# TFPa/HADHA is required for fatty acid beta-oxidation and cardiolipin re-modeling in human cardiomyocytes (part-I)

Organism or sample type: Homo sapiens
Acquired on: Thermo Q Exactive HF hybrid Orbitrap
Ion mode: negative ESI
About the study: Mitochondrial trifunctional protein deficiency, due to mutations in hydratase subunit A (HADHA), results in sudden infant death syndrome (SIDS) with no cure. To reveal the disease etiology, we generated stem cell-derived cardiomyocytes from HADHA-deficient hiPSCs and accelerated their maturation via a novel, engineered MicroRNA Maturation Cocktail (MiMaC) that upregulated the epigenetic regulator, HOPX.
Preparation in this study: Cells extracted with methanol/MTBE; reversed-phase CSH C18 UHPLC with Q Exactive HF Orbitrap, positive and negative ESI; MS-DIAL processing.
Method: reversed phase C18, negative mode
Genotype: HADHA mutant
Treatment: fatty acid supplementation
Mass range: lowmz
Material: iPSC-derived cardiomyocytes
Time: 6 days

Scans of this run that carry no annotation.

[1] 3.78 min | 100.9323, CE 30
mz:99.9246 int:772
mz:100.9324 int:1000

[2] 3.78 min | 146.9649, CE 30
mz:72.0830 int:806
mz:72.1403 int:902
mz:138.9356 int:1000

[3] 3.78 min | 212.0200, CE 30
mz:92.0493 int:250
mz:136.0428 int:233
mz:141.0005 int:294
mz:146.0965 int:427
mz:148.1122 int:1000
mz:156.0115 int:191

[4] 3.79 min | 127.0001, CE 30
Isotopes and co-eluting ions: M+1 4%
mz:75.0738 int:686
mz:77.9150 int:644
mz:81.9402 int:688
mz:90.9117 int:704
mz:93.0745 int:729
mz:103.9889 int:754
mz:105.0121 int:785
mz:107.0455 int:794
mz:107.9983 int:1000

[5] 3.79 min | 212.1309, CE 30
mz:92.0493 int:297
mz:134.0272 int:61
mz:136.0424 int:211
mz:141.0003 int:299
mz:146.0965 int:462
mz:148.1121 int:1000
mz:156.0114 int:222

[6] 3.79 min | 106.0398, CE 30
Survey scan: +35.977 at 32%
mz:77.7859 int:32
mz:106.0399 int:1000

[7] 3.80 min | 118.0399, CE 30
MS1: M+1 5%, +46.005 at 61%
mz:89.9689 int:84
mz:91.0290 int:390
mz:100.9246 int:109
mz:118.0401 int:1000

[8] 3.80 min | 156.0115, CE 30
mz:78.9717 int:12
mz:79.9798 int:19
mz:92.0493 int:364
mz:101.0133 int:13
mz:129.0447 int:18
mz:156.0115 int:1000

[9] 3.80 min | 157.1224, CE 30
mz:93.0523 int:35
mz:98.9380 int:431
mz:113.9250 int:1000
mz:130.0402 int:39
mz:157.1223 int:831

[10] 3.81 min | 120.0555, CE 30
mz:79.0290 int:69
mz:86.2514 int:58
mz:106.6321 int:48
mz:120.0557 int:1000

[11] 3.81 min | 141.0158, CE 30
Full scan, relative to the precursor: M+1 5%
mz:77.6831 int:661
mz:82.3292 int:578
mz:95.0413 int:619
mz:141.0192 int:1000

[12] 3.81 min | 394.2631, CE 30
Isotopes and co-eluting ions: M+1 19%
mz:217.9417 int:1000
mz:217.9619 int:583
mz:242.9878 int:504
mz:320.7740 int:535

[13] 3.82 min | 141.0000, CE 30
mz:114.0088 int:1000
mz:136.8806 int:520

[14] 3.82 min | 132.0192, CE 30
mz:77.0130 int:830
mz:91.0288 int:1000
mz:113.8780 int:445

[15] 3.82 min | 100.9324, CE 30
mz:83.4844 int:10
mz:100.9324 int:1000

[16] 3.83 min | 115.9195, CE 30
mz:89.0134 int:779
mz:99.9243 int:144
mz:100.9073 int:95
mz:115.9195 int:1000

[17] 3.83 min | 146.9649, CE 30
mz:74.1383 int:811
mz:82.7490 int:1000
mz:139.6067 int:926

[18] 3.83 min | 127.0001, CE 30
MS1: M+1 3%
mz:75.9832 int:1000

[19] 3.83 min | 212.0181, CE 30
mz:92.0493 int:338
mz:136.0427 int:235
mz:141.0006 int:304
mz:146.0966 int:430
mz:148.1122 int:1000
mz:156.0116 int:199

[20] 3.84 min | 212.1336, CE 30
mz:92.0493 int:285
mz:136.0426 int:178
mz:141.0003 int:315
mz:146.0965 int:435
mz:148.1122 int:1000
mz:156.0116 int:211

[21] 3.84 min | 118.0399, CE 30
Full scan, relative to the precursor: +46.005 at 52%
mz:91.0291 int:521
mz:100.9248 int:187
mz:118.0401 int:1000

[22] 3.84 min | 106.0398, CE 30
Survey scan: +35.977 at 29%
mz:98.2524 int:31
mz:106.0400 int:1000

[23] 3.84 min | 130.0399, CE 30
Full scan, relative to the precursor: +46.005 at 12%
mz:83.3880 int:102
mz:89.0132 int:140
mz:101.7193 int:91
mz:130.0399 int:1000

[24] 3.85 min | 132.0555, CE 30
mz:77.0133 int:767
mz:90.8931 int:154
mz:91.0289 int:696
mz:117.9911 int:152
mz:132.0555 int:1000

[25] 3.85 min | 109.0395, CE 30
mz:70.4714 int:108
mz:82.0288 int:214
mz:89.2994 int:117
mz:109.0394 int:1000

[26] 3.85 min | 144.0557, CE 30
mz:88.1508 int:443
mz:90.2380 int:421
mz:99.4660 int:393
mz:99.9246 int:696
mz:115.5181 int:418
mz:144.0560 int:1000

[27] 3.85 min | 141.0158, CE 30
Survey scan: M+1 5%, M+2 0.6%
mz:84.8111 int:271
mz:114.0080 int:437
mz:114.7594 int:279
mz:130.5489 int:282
mz:141.0192 int:1000

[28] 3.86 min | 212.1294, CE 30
mz:92.0494 int:270
mz:136.0426 int:204
mz:141.0005 int:288
mz:146.0965 int:473
mz:148.1121 int:1000
mz:156.0115 int:205

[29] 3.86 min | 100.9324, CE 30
mz:99.9246 int:731
mz:100.9323 int:1000

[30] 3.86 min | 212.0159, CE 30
mz:92.0493 int:290
mz:134.0273 int:59
mz:136.0428 int:205
mz:141.0005 int:288
mz:146.0966 int:428
mz:148.1122 int:1000
mz:156.0117 int:220

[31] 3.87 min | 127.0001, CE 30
mz:81.5100 int:788
mz:84.5253 int:852
mz:113.0700 int:1000

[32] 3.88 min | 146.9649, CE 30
mz:86.5835 int:935
mz:102.0781 int:833
mz:108.1672 int:1000

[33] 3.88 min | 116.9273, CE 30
mz:77.9393 int:10
mz:90.0082 int:42
mz:99.9246 int:233
mz:116.9271 int:1000

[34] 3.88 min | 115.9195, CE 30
mz:89.0135 int:476
mz:99.9245 int:104
mz:115.9198 int:1000

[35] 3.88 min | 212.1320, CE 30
mz:92.0493 int:287
mz:136.0428 int:212
mz:141.0004 int:263
mz:146.0965 int:452
mz:148.1122 int:1000
mz:156.0114 int:200

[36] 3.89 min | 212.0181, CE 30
mz:92.0493 int:310
mz:136.0427 int:216
mz:141.0004 int:320
mz:146.0965 int:454
mz:148.1122 int:1000
mz:156.0115 int:226

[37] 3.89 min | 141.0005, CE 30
mz:76.3891 int:953
mz:126.7964 int:1000

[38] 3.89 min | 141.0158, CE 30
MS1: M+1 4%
mz:114.0090 int:580
mz:122.5866 int:605
mz:141.0195 int:1000

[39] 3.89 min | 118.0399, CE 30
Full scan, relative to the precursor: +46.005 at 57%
mz:91.0288 int:515
mz:100.9249 int:179
mz:118.0397 int:1000

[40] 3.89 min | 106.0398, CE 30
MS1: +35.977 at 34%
mz:76.4703 int:26
mz:106.0399 int:1000
